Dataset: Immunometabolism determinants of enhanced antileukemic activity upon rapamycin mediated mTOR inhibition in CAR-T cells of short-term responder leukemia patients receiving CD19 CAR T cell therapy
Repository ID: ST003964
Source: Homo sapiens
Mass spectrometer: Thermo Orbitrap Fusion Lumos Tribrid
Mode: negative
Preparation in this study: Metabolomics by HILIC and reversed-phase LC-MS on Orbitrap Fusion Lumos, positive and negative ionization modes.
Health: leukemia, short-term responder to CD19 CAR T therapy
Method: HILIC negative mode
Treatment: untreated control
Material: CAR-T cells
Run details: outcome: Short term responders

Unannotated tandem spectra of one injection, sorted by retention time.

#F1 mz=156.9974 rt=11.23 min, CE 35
**w <5%** 69.034	78.965
**m 5-25%** 96.976	112.922
**vs >60%** 59.014

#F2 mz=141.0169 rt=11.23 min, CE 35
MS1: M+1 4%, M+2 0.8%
**vs >60%** 59.014

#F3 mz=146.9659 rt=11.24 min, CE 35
**vs >60%** 61.988

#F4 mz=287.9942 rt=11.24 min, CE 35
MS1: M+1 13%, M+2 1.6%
**w <5%** 143.952	203.973
**vs >60%** 59.014

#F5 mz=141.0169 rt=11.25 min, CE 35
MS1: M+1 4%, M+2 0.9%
**w <5%** 41.998
**vs >60%** 59.014	60.017

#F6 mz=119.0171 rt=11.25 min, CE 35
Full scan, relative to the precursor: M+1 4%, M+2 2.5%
**vs >60%** 59.014

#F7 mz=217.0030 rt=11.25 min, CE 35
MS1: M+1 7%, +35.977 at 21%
**m 5-25%** 174.992
**vs >60%** 59.014

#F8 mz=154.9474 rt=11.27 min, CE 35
**vs >60%** 59.014

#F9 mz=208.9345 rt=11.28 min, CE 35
**m 5-25%** 48.984	60.993	65.006	65.094	79.108	92.995	105.857	112.985	113.974	127.001	154.947
**s 25-60%** 68.995	92.928
**vs >60%** 44.998	59.014

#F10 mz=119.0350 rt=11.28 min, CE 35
**vs >60%** 59.014

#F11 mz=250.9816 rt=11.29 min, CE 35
**m 5-25%** 52.022	52.963	80.965	92.928	106.981	121.969	150.023	178.983	193.065	196.994	239.742
**s 25-60%** 79.957
**vs >60%** 68.995	112.985

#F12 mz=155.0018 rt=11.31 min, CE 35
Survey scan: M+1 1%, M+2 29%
**vs >60%** 59.014

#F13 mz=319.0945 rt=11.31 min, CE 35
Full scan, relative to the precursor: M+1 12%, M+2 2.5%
**w <5%** 72.993	106.981	225.054	288.243
**m 5-25%** 59.014	61.988
**s 25-60%** 79.957
**vs >60%** 237.091

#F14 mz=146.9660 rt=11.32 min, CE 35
**vs >60%** 61.988

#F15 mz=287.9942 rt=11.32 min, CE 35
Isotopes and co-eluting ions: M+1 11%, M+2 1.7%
**w <5%** 143.952	203.973	227.973
**vs >60%** 59.014

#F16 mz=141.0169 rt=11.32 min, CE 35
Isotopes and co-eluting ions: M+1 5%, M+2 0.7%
**vs >60%** 59.014

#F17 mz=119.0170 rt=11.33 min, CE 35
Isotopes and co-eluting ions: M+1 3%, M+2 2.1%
**vs >60%** 59.014

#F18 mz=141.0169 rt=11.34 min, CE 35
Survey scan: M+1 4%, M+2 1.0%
**w <5%** 41.998
**vs >60%** 59.014	60.017

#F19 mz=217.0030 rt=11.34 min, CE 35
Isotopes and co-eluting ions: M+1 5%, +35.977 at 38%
**w <5%** 217.003
**m 5-25%** 174.992
**vs >60%** 59.014

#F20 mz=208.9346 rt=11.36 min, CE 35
**m 5-25%** 61.988	63.945	106.025	106.111	112.985	122.155	127.001	131.079
**s 25-60%** 68.995
**vs >60%** 44.998	59.014

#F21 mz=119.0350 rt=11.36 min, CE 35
**vs >60%** 59.014

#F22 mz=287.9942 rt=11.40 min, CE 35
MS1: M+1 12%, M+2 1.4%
**w <5%** 143.952	203.973
**vs >60%** 59.014

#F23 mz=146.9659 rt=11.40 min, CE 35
**vs >60%** 61.988

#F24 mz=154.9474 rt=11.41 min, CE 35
**vs >60%** 59.014

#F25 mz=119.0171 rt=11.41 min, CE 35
**vs >60%** 59.014

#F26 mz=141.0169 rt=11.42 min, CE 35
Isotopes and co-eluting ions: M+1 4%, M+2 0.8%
**vs >60%** 59.014

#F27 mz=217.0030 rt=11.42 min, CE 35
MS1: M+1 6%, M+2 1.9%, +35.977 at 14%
**m 5-25%** 174.992
**vs >60%** 59.014

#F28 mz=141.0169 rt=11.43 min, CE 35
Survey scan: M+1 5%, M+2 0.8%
**w <5%** 41.998
**vs >60%** 59.014	60.017

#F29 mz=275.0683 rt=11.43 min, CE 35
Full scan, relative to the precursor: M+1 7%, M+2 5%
**w <5%** 106.981
**s 25-60%** 79.957
**vs >60%** 193.065

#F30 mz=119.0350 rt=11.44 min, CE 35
**vs >60%** 59.014

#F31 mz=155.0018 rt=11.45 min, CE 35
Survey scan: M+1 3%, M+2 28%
**vs >60%** 59.014

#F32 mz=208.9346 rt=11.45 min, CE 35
**m 5-25%** 66.898	75.981	79.957	112.985	127.001	148.888	166.846
**s 25-60%** 68.995
**vs >60%** 44.998	59.014

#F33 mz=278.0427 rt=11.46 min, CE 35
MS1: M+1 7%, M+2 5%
**w <5%** 106.980	278.042
**s 25-60%** 79.957
**vs >60%** 61.988	193.065

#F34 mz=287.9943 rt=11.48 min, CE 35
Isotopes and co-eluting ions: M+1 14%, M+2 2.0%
**w <5%** 143.952	203.973
**vs >60%** 59.014

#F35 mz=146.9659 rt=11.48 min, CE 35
**vs >60%** 61.988

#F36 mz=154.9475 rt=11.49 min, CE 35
**vs >60%** 59.014

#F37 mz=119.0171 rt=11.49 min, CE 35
**vs >60%** 59.014

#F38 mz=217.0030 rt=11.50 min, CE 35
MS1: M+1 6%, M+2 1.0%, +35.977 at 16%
**m 5-25%** 174.992
**vs >60%** 59.014

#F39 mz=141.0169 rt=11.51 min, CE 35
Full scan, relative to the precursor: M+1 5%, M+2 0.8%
**vs >60%** 59.014

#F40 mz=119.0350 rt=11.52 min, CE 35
**vs >60%** 59.014

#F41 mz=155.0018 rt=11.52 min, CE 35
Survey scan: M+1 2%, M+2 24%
**vs >60%** 59.014

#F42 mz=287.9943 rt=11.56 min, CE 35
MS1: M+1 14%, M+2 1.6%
**w <5%** 143.952	203.973	233.924
**vs >60%** 59.014

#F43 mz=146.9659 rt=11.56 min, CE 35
**vs >60%** 61.988

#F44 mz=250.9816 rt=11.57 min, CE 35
**m 5-25%** 57.998	59.960	61.988	80.965	91.996	94.970	214.913	232.288	232.923
**s 25-60%** 79.957
**vs >60%** 68.996	112.985

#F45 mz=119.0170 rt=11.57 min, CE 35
**vs >60%** 59.014

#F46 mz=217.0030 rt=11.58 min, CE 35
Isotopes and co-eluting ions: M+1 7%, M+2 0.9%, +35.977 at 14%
**w <5%** 217.002
**m 5-25%** 174.992
**vs >60%** 59.014

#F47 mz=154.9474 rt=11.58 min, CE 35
**vs >60%** 59.014

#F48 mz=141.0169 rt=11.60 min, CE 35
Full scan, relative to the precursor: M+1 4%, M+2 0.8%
**vs >60%** 59.014

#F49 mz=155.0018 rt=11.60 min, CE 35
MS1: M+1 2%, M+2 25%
**vs >60%** 59.014

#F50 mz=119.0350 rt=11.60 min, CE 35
**vs >60%** 59.014

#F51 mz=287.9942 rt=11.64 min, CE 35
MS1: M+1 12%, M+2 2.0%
**w <5%** 143.952	203.973	227.973
**vs >60%** 59.014

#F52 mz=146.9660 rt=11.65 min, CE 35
**vs >60%** 61.988

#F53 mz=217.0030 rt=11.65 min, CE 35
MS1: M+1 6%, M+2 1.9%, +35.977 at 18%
**m 5-25%** 174.992
**vs >60%** 59.014

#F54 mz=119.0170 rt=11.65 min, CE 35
**vs >60%** 59.014

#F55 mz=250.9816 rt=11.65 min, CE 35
**m 5-25%** 80.965	106.980	149.178	196.994
**s 25-60%** 79.957
**vs >60%** 68.995	112.985

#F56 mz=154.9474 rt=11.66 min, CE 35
**vs >60%** 59.014

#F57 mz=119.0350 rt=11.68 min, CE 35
**vs >60%** 59.014

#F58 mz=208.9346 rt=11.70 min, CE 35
**m 5-25%** 126.842	129.865	154.947
**s 25-60%** 112.985
**vs >60%** 44.998	59.014	68.996

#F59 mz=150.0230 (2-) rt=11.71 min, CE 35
**w <5%** 80.965	106.981	136.007
**m 5-25%** 93.973	105.955	150.023
**vs >60%** 79.957

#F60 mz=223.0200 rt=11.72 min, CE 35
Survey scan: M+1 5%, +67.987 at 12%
**m 5-25%** 141.017
**vs >60%** 59.014
